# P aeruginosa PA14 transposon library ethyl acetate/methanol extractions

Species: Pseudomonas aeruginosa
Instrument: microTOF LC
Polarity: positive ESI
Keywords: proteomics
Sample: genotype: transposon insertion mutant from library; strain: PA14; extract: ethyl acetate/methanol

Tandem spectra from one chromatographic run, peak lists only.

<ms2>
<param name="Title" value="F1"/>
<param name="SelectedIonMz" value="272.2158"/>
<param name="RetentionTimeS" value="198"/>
<moz>105.073 159.071 161.078 168.096 169.080 172.077 172.954 175.066 184.078 185.085 186.089 187.093 197.086 199.077 202.111 213.149 214.127 221.085 255.030 255.173 260.834 270.184</moz>
<ab>112 626 134 235 257 374 145 419 743 296 285 218 173 140 134 140 156 106 207 106 106 1000</ab>
</ms2>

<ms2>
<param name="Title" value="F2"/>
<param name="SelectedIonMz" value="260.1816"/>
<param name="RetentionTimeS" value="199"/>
<moz>92.064 106.069 115.054 117.059 128.049 130.065 142.066 146.065 147.069 148.072 158.067 159.069 162.058 172.080 173.082 174.080 175.065 176.071 185.070 186.088 188.071 189.079 198.082 200.104 201.113 202.092 258.158</moz>
<ab>32 48 54 32 41 48 36 69 94 31 63 508 101 76 58 46 1000 167 46 101 205 70 32 39 36 64 37</ab>
</ms2>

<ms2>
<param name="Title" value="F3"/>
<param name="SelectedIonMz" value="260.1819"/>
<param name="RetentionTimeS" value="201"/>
<moz>146.060 147.071 158.061 159.069 160.072 162.053 172.076 175.065 176.066 188.071 189.073 201.106</moz>
<ab>166 65 39 203 54 87 86 1000 116 116 78 31</ab>
</ms2>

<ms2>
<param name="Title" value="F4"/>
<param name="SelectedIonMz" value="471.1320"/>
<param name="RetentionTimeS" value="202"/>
<moz>144.086 183.089 239.092 247.049 248.048 248.125 262.050 311.121 313.170 319.211 327.855 337.984 390.211</moz>
<ab>56 59 96 1000 141 73 102 71 62 68 54 73 59</ab>
</ms2>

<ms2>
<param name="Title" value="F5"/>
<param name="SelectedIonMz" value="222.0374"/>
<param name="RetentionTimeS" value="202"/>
<moz>103.051 128.049 133.096 142.058 148.028 152.053 170.065 171.064 176.022 177.020 178.028 179.062 180.058 197.072 204.012 207.056 213.102</moz>
<ab>49 130 49 58 39 53 33 31 113 63 49 1000 47 129 55 475 31</ab>
</ms2>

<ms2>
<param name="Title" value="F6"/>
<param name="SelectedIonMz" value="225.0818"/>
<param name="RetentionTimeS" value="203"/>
<moz>152.052 153.050 170.062 171.060 179.063 180.064 197.073 198.074 207.058 208.061</moz>
<ab>137 47 59 41 1000 157 91 36 425 99</ab>
</ms2>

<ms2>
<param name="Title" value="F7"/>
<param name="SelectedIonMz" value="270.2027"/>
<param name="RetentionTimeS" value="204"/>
<moz>84.087 95.048 121.037 122.062 154.109 158.059 159.067 170.066 172.065 175.064 176.069 179.059 184.079 185.087 186.086 198.092 199.104 200.104 207.061 216.137 225.073 253.008</moz>
<ab>168 164 135 125 149 115 481 149 178 115 173 207 1000 356 173 154 101 96 130 135 135 173</ab>
</ms2>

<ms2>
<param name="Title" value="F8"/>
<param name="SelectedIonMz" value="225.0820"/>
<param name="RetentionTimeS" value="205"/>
<moz>152.053 153.049 170.064 171.061 179.065 180.067 197.073 207.060 208.060</moz>
<ab>114 39 36 34 1000 194 59 345 55</ab>
</ms2>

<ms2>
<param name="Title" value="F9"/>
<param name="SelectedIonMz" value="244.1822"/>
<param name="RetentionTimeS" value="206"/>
<moz>120.044 158.059 159.071 160.083 166.059 169.087 172.073 173.080 184.074 185.106 186.092 212.100 216.101 239.045 242.159</moz>
<ab>92 168 1000 109 130 155 147 101 235 88 273 88 122 84 139</ab>
</ms2>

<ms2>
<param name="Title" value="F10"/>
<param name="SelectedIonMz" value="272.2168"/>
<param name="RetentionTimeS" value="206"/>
<moz>120.064 147.071 149.992 151.895 153.044 159.070 160.077 172.081 173.080 175.057 179.064 184.080 185.082 187.105 188.074 197.159 207.062 225.036 237.029 266.986 270.191</moz>
<ab>121 76 133 112 92 1000 213 390 245 116 108 442 169 96 141 129 80 88 116 125 534</ab>
</ms2>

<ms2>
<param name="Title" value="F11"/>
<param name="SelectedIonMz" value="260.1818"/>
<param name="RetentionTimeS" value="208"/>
<moz>131.082 146.066 147.071 148.073 158.064 159.072 162.057 163.058 172.079 173.080 175.066 176.071 179.059 185.081 186.097 188.073 189.083 199.096 200.111 258.157</moz>
<ab>39 54 220 39 38 321 122 59 96 43 1000 102 38 38 107 215 41 33 36 74</ab>
</ms2>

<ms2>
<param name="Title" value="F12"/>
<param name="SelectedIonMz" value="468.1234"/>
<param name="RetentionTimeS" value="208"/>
<moz>107.089 152.107 162.051 175.149 186.061 189.169 207.057 209.149 213.169 225.074 225.151 227.154 229.166 237.107 241.119 242.209 244.159 245.144 247.052 248.052 250.048 253.044 261.185 262.051 263.053 265.059 270.192 273.063 277.101 292.195 296.218 336.114 337.249 353.271 366.145 437.083</moz>
<ab>90 79 58 53 72 48 85 44 74 46 62 48 46 55 48 46 81 48 1000 62 55 335 62 159 67 83 48 178 58 72 53 62 74 65 53 92</ab>
</ms2>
